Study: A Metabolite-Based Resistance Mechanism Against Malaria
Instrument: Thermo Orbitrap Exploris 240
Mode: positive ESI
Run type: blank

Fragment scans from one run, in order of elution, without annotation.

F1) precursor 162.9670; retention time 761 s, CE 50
42.2666   86
43.4013   74
47.0430   74
85.2569   81
90.4079   83
110.6593   100
119.2387   79
160.1776   75

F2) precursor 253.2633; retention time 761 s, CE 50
62.9105   52
94.0884   46
244.7872   50
253.2627   100

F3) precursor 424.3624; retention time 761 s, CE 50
54.6750   100
57.2052   82
71.5544   96
94.9943   83
110.0147   90
173.8611   89
252.6994   91

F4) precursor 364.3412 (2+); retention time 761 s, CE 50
94.0356   77
96.4854   99
114.2709   100
205.6265   92
207.6954   92
333.1839   92
489.6342   98

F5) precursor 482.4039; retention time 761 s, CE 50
57.5441   78
59.4219   84
61.7697   69
89.0603   100
141.6251   73
219.7228   80
231.7765   82
262.5238   72
444.4152   76

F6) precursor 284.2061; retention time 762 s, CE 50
51.9534   86
124.4896   92
154.3779   85
164.8496   100
201.9973   88

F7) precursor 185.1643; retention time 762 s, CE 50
58.9425   23
75.9000   10
81.0281   10
98.9613   18
99.9693   15
116.9718   78
117.9797   100
139.9876   24
140.9962   18

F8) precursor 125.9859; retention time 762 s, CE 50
43.5486   44
44.4018   46
48.1922   52
67.6891   47
76.4497   46
84.9597   100

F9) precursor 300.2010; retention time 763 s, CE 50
53.7711   92
73.7597   95
74.8318   100
89.0597   94
99.2838   92

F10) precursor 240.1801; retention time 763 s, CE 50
103.1278   100
108.8703   92
169.1961   82
219.1986   93

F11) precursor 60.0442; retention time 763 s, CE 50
42.0337   2
43.0177   35
60.0443   100

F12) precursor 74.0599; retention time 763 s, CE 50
46.0650   100
74.0600   6

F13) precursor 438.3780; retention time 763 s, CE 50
51.4739   74
51.6539   72
59.2830   85
74.1642   77
90.1604   81
94.1223   76
121.2260   75
132.0491   91
159.8670   83
230.3190   100

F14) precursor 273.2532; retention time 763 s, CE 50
51.8120   75
51.9947   70
55.1539   79
67.9344   80
73.6649   88
169.6139   78
180.0815   100

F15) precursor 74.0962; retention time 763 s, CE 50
46.0650   11
74.0963   100

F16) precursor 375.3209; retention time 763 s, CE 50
65.0868   81
81.7118   100
82.9373   75
92.0836   82
190.3046   78

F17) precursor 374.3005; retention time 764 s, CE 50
72.9751   84
76.9556   100
92.0706   92
168.9558   87

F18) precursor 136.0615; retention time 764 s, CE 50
74.7084   15
136.0615   100

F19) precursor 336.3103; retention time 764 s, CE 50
71.9481   90
74.0124   96
198.8142   92
207.0037   96
306.2210   100

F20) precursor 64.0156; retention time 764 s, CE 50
50.9392   84
61.4764   100

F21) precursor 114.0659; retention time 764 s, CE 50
43.0179   33
44.0494   100
72.0808   69
114.0665   89

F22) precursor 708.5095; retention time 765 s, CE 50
94.1174   66
285.2640   56
327.0809   94
383.1409   100
439.2042   72
495.2690   95
551.3259   82
604.6503   63

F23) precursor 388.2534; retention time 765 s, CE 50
51.6291   93
52.2661   98
265.6602   94
304.2961   96
306.4546   100

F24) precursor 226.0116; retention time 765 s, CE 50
52.8524   100
54.3195   79
77.1941   81
196.4790   83
216.8769   83

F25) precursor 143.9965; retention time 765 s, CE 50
66.1938   39
72.0808   100
77.0568   36

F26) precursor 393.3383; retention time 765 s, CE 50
51.0304   19
51.5655   24
58.5336   21
58.6351   21
84.7851   21
85.6264   19
94.6351   20
96.6733   20
137.5651   19
251.1681   34
322.2494   100

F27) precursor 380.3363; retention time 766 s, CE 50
75.7173   100
98.5397   93
122.6491   95
267.7624   87

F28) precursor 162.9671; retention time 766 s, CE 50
41.3447   84
42.4943   72
51.6968   78
66.9657   74
95.1395   100
98.5696   76
160.9266   70

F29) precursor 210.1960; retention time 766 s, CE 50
50.5511   84
51.3593   84
52.9445   93
75.4580   81
82.0040   84
94.6728   82
129.4029   100
195.7285   84
206.1610   88

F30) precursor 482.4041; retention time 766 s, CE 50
51.5479   75
60.8665   71
91.0225   72
150.2482   100
220.6122   73

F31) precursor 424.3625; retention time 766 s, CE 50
52.0060   83
96.0373   87
114.9941   90
177.0028   100

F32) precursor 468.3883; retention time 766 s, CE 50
56.3015   73
145.2494   80
155.3284   90
212.3974   100
271.0216   94
272.1264   87

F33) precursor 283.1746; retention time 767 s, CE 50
76.9554   54
89.0599   100
177.9520   53
233.9131   62
280.0779   59

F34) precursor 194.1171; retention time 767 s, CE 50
58.0653   30
82.0995   9
107.0491   21
135.0440   100
194.1176   93

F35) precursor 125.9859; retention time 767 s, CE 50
41.4991   60
65.3612   54
75.9689   58
84.9596   100

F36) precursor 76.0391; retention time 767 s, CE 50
45.0420   58
76.0393   100

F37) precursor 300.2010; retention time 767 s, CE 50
56.8128   97
75.1092   81
76.1601   82
80.1354   100

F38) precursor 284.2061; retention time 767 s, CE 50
50.6873   94
53.2566   81
85.6614   94
197.4742   100

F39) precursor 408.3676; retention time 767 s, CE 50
89.4625   93
108.7410   90
146.6209   99
164.7474   93
173.6541   99
225.7215   100
244.3387   100

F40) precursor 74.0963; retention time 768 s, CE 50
46.0650   11
74.0963   100

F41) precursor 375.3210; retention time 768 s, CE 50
60.7869   76
65.9731   64
71.4535   78
105.8306   71
122.0187   85
158.9876   100

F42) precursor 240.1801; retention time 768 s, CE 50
54.6149   85
54.7663   79
58.8285   78
63.0430   89
74.7939   77
75.1774   90
155.3091   100
234.2697   90

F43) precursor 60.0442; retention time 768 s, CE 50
42.0338   2
43.0178   37
60.0443   100

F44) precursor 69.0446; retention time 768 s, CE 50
41.0205   9
43.3584   8
45.4385   8
53.0774   9
55.0638   8
59.0905   8
69.0447   100

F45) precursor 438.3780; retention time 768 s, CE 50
60.7664   93
94.5361   100
125.4242   87
272.9792   99

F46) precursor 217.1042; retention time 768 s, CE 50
66.3637   81
75.3733   64
110.1786   71
120.8817   70
150.1693   73
168.4086   76
217.1049   100

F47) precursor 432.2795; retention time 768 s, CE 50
52.8954   88
55.9442   100
67.9069   85
95.0500   87
222.7624   86

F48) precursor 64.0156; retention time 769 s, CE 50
47.8123   86
60.5314   100

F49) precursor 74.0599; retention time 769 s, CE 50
46.0650   100
74.0600   4

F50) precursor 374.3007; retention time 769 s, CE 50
103.4174   80
109.7568   100
150.7009   85

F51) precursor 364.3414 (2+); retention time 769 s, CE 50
116.7496   84
133.2702   86
371.6448   93
499.5145   100

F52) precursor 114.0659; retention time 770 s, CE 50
43.0178   21
44.0493   100
72.0808   50
86.0602   23
114.0658   84

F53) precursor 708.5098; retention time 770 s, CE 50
102.9128   60
327.0792   100
383.1405   92
495.2599   75
562.5954   70

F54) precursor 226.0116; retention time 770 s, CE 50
54.4958   96
58.9931   100

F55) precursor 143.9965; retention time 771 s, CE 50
41.8433   25
46.5799   21
53.5189   22
64.4631   25
72.0809   100
108.3337   23
111.4517   25
112.3782   23
117.6285   21

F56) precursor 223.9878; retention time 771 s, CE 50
55.9225   90
72.9036   100
78.6319   87
80.0237   86
94.3441   83
109.8284   85

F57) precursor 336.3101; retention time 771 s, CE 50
59.9658   83
71.8813   81
88.9406   82
92.9494   86
108.1422   100
115.0333   86
126.8740   86
141.1027   86
161.9078   89
181.2156   85
204.9829   89
222.1112   84
226.1766   81
257.2643   92

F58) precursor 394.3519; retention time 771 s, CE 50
71.1788   89
80.1872   94
81.6194   100
109.7205   93
128.5046   85
203.4176   96

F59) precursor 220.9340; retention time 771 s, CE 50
71.4088   95
82.4059   90
87.9731   98
90.9765   100
96.3385   92
132.0045   91
162.6310   92
166.5513   99

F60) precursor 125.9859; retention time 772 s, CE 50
41.9506   45
83.0882   52
84.9596   100
85.0074   52
91.0320   51
108.0446   57
